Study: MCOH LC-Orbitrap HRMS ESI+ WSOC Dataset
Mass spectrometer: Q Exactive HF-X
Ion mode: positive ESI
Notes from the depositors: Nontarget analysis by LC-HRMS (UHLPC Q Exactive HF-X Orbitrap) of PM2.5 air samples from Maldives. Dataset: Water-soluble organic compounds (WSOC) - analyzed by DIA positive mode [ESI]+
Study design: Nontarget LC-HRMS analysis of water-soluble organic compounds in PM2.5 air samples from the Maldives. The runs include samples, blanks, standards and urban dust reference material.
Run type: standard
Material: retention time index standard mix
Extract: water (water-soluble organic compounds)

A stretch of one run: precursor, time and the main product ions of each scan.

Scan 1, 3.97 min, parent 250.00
53.039[39.62] 55.055[41.92] 57.070[39.06] 59.049[52.73] 59.061[94.82] 62.929[46.14] 65.039[56.98] 65.926[57.47] 67.054[44.87] 67.924[39.50] 79.059[56.20] 81.077[50.98] 87.050[44.43] 91.059[100.00] 93.074[70.02] 95.054[48.88] 95.090[51.95] 101.062[36.62] 104.994[66.11] 115.054[54.10] 116.986[39.99] 128.954[62.84]

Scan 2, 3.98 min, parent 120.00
53.039[12.65] 55.055[29.71] 58.029[41.63] 58.065[100.00] 59.061[11.83] 59.073[74.17] 60.045[66.41] 62.929[15.65] 63.000[13.45] 63.929[44.34] 65.039[12.13] 65.926[25.95] 67.054[22.25] 67.924[15.15] 69.034[16.59] 75.997[16.85] 79.059[20.04] 81.077[13.45] 91.059[16.78] 97.961[11.42] 100.079[72.27] 118.086[37.38]

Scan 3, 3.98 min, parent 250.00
53.039[38.65] 55.055[42.19] 57.070[40.11] 59.049[54.74] 59.061[95.31] 62.929[50.15] 65.039[62.94] 65.926[60.01] 67.054[44.31] 67.924[41.41] 79.059[57.86] 81.077[52.98] 87.050[47.44] 91.059[100.00] 93.074[69.53] 95.054[55.86] 95.090[57.62] 101.062[40.04] 104.994[53.66] 115.054[52.00] 116.986[42.63] 128.954[57.37]

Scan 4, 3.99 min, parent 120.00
53.039[8.22] 55.055[20.20] 56.965[8.16] 58.029[30.66] 58.065[100.00] 59.061[9.26] 59.073[70.70] 60.045[54.69] 62.929[11.21] 63.000[18.23] 63.929[29.25] 65.926[16.17] 67.054[15.27] 67.924[10.27] 69.034[12.03] 75.997[12.06] 79.059[14.49] 81.077[11.58] 91.059[12.90] 98.979[8.10] 100.079[56.59] 118.086[32.20]

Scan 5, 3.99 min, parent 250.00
53.039[45.65] 55.055[48.54] 57.070[43.53] 59.049[57.67] 59.061[100.00] 65.039[59.62] 65.926[60.01] 67.054[50.78] 67.924[40.55] 69.070[39.40] 79.059[54.30] 81.077[60.69] 87.050[50.54] 91.059[98.73] 93.074[77.15] 95.053[54.79] 95.090[59.81] 101.062[44.31] 104.994[51.03] 115.054[47.39] 116.986[43.73] 128.954[48.41]

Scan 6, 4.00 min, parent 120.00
53.039[8.33] 55.055[18.54] 56.965[7.28] 58.029[28.17] 58.065[100.00] 59.061[8.94] 59.073[71.04] 60.045[52.15] 62.929[11.97] 63.000[21.20] 63.929[24.21] 65.039[8.65] 65.926[12.79] 67.054[13.31] 67.924[9.56] 69.034[11.03] 75.997[9.74] 79.059[13.98] 81.077[10.11] 91.059[12.01] 100.079[53.56] 118.086[28.98]

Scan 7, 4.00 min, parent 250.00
53.039[38.87] 55.055[41.82] 57.070[38.18] 59.049[52.98] 59.061[100.00] 62.929[41.06] 65.039[53.27] 65.926[57.28] 67.054[47.80] 67.924[40.53] 79.059[59.57] 81.077[55.96] 87.050[46.68] 91.059[95.41] 93.074[67.43] 95.054[54.15] 95.090[54.44] 101.062[44.07] 104.994[37.87] 115.054[49.07] 116.986[42.92] 128.954[37.99]

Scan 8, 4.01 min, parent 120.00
53.039[7.66] 55.018[6.22] 55.055[17.92] 58.029[24.28] 58.065[100.00] 59.073[71.68] 60.045[45.51] 63.000[21.88] 63.929[19.02] 64.997[7.04] 65.039[7.05] 65.926[11.61] 67.054[12.95] 67.924[7.59] 69.034[9.48] 75.997[10.94] 79.059[11.73] 81.077[8.46] 91.059[10.47] 95.053[6.24] 100.079[51.46] 118.086[25.17]

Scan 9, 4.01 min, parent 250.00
53.039[36.84] 55.055[38.38] 57.070[36.33] 59.049[49.41] 59.061[100.00] 62.929[41.24] 65.039[49.39] 65.926[51.27] 67.054[41.87] 67.924[37.89] 69.070[35.60] 79.059[49.39] 81.077[50.10] 87.050[45.00] 91.059[86.23] 93.074[62.11] 95.053[46.83] 95.090[50.49] 98.979[34.01] 101.062[38.26] 115.054[44.14] 116.986[35.33]

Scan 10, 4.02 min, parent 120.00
53.039[6.32] 55.055[15.33] 56.050[4.96] 58.029[21.55] 58.065[100.00] 59.073[69.29] 60.045[43.36] 62.929[5.87] 63.000[23.60] 63.929[15.41] 64.997[8.10] 65.039[5.83] 65.926[8.90] 67.054[10.89] 67.924[6.26] 69.034[7.86] 75.997[8.67] 79.059[9.26] 81.077[7.92] 91.059[9.92] 100.079[40.19] 118.086[23.16]

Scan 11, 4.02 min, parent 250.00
53.039[35.25] 55.055[38.55] 56.965[29.81] 57.070[32.69] 59.049[45.09] 59.061[100.00] 62.929[42.33] 65.039[48.07] 65.926[50.59] 67.054[39.04] 67.924[41.11] 69.070[33.79] 79.059[49.05] 81.077[47.97] 87.050[41.38] 91.059[80.42] 93.074[56.79] 95.053[46.68] 95.090[47.09] 101.062[36.30] 115.054[39.55] 116.986[39.21]

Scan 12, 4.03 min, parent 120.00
55.055[12.33] 58.029[17.60] 58.065[100.00] 59.073[72.27] 60.045[37.87] 60.081[5.31] 62.929[6.37] 63.000[25.95] 63.929[12.67] 64.997[9.33] 65.039[5.12] 65.926[7.28] 67.054[9.03] 67.924[4.91] 69.034[6.97] 75.997[6.34] 79.059[7.04] 81.077[6.06] 91.059[7.40] 95.053[4.58] 100.079[34.38] 118.086[22.61]
